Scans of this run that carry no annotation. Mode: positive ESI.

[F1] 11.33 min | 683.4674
618.540  97
613.338  100
541.390  85
401.238  77
391.213  97
333.239  85
308.992  76
202.082  82
165.091  77
90.976  79

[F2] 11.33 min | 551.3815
549.346  19
534.539  22
509.547  48
508.545  100
481.259  33
441.312  12
296.299  13
278.283  20
254.138  12
91.052  13

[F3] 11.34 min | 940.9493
879.480  13
770.840  13
566.888  10
522.604  13
496.571  11
495.569  56
494.569  100
430.916  12
243.939  11
226.951  43

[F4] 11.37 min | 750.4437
747.566  2
746.846  2
713.384  6
712.384  19
711.379  59
710.383  45
709.380  100
695.345  2
693.348  4
226.954  3

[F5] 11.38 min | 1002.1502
525.264  7
495.568  42
494.566  100
430.920  8
383.159  6
379.909  10
362.932  7
265.965  7
226.982  8
226.950  20

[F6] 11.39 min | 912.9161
909.643  8
496.564  12
495.570  21
494.566  100
470.329  8
430.913  9
402.376  10
265.963  7
226.951  15
226.901  7

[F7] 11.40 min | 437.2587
435.210  51
435.152  46
434.291  100
371.160  67
315.101  54
300.996  58
300.965  45
274.057  48
216.930  52
135.006  51

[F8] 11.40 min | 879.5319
741.877  52
709.362  37
623.247  100
622.911  41
584.254  76
583.254  96
494.569  45
430.912  49
301.186  39
226.951  84

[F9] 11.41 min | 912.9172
910.678  14
892.232  10
808.896  10
496.570  15
495.569  59
494.567  100
469.329  14
402.375  12
243.951  9
226.958  15

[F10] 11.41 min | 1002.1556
891.637  8
880.487  7
496.579  9
495.573  41
494.567  100
393.957  8
362.928  9
311.927  7
226.952  26
158.963  9

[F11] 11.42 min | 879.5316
815.526  49
623.235  74
584.259  37
583.251  100
494.558  37
472.503  38
430.924  52
226.951  93
158.961  39
136.115  35

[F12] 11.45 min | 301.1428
299.347  54
299.107  69
298.247  54
283.180  48
257.788  58
256.911  100
241.226  54
233.072  61
232.978  61
184.890  49

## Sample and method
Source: Cyanobacteria
Acquired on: maXis
Preparation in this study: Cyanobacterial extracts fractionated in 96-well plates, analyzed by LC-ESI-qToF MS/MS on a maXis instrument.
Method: LC-ESI-qToF MS/MS, maXis
Dataset: Cyanobacteria
MassIVE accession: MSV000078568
